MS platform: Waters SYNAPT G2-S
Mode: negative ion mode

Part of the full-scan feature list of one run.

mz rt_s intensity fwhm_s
389.106 80 4.5e2 11
250.038 81 2.0e3 6
147.066 81 1.9e3 6
519.093 81 1.3e3 4
317.097 81 1.0e3 3
974.359 81 5.7e2 4
218.012 81 4.7e2 4
260.078 81 3.5e2 11
251.051 81 2.5e2 7
108.045 82 4.5e3 7
186.077 82 3.8e3 6
273.060 82 8.0e2 6
202.965 82 6.5e2 10
504.093 82 6.0e2 4
435.075 82 4.6e2 5
280.084 83 1.7e3 4
141.019 83 1.6e3 4
142.087 83 1.5e3 5
254.989 83 1.2e3 10
248.970 83 1.1e3 4
391.079 83 7.7e2 5
114.092 83 7.0e2 5
547.089 83 5.7e2 6
417.102 83 4.9e2 10
230.012 84 1.9e3 4
155.035 84 1.4e3 4
518.110 84 9.4e2 4
269.124 84 9.0e2 4
338.050 84 8.1e2 15
169.014 84 7.4e2 5
206.049 84 6.6e2 6
175.061 84 4.1e2 6
387.051 84 3.4e2 9
200.952 84 3.0e2 8
177.039 84 2.6e2 7
252.053 85 4.3e3 4
113.024 85 3.3e3 6
143.035 85 3.2e3 4
144.066 85 3.0e3 3
341.047 85 1.7e3 7
213.087 85 1.5e3 4
193.035 85 1.3e3 9
439.013 85 1.2e3 5
281.088 85 1.2e3 3
640.137 85 1.1e3 6
202.017 85 8.8e2 3
231.049 85 7.9e2 5
195.077 85 7.8e2 5
301.055 85 7.0e2 5
277.055 85 5.8e2 4
178.050 85 5.3e2 5
515.062 85 4.0e2 7
274.036 85 3.4e2 8
103.003 85 3.2e2 19
137.024 85 2.8e2 11
326.050 86 4.3e3 3
535.162 86 2.5e3 3
278.069 86 1.2e3 7
241.046 86 1.1e3 3
323.096 86 9.8e2 10
145.050 86 9.8e2 6
652.074 86 5.0e2 6
283.091 86 4.2e2 7
279.071 86 4.1e2 8
153.031 86 3.8e2 6
367.031 87 1.9e3 3
301.102 87 1.5e3 6
432.122 87 1.5e3 7
341.106 87 7.6e2 12
188.056 87 6.8e2 6
267.065 87 6.8e2 7
188.092 87 5.8e2 6
342.081 87 5.5e2 8
317.049 87 5.4e2 5
532.033 87 5.1e2 5
179.056 87 4.6e2 10
315.027 87 4.0e2 6
202.108 87 3.8e2 7
429.121 87 3.6e2 6
293.032 87 3.5e2 8
131.035 87 3.4e2 6
493.079 88 3.6e3 4
170.046 88 2.7e3 6
334.112 88 2.5e3 5
232.028 88 2.2e3 4
296.079 88 2.1e3 5
290.086 88 2.0e3 6
250.037 88 1.8e3 5
210.038 88 1.8e3 5
246.005 88 1.8e3 4
205.071 88 1.7e3 4
126.056 88 1.6e3 5
481.102 88 1.4e3 5
172.097 88 1.2e3 6
398.142 88 1.1e3 6
259.092 88 1.0e3 7
262.075 88 8.8e2 4
345.140 88 8.3e2 6
327.129 88 8.1e2 9
226.012 88 6.2e2 5
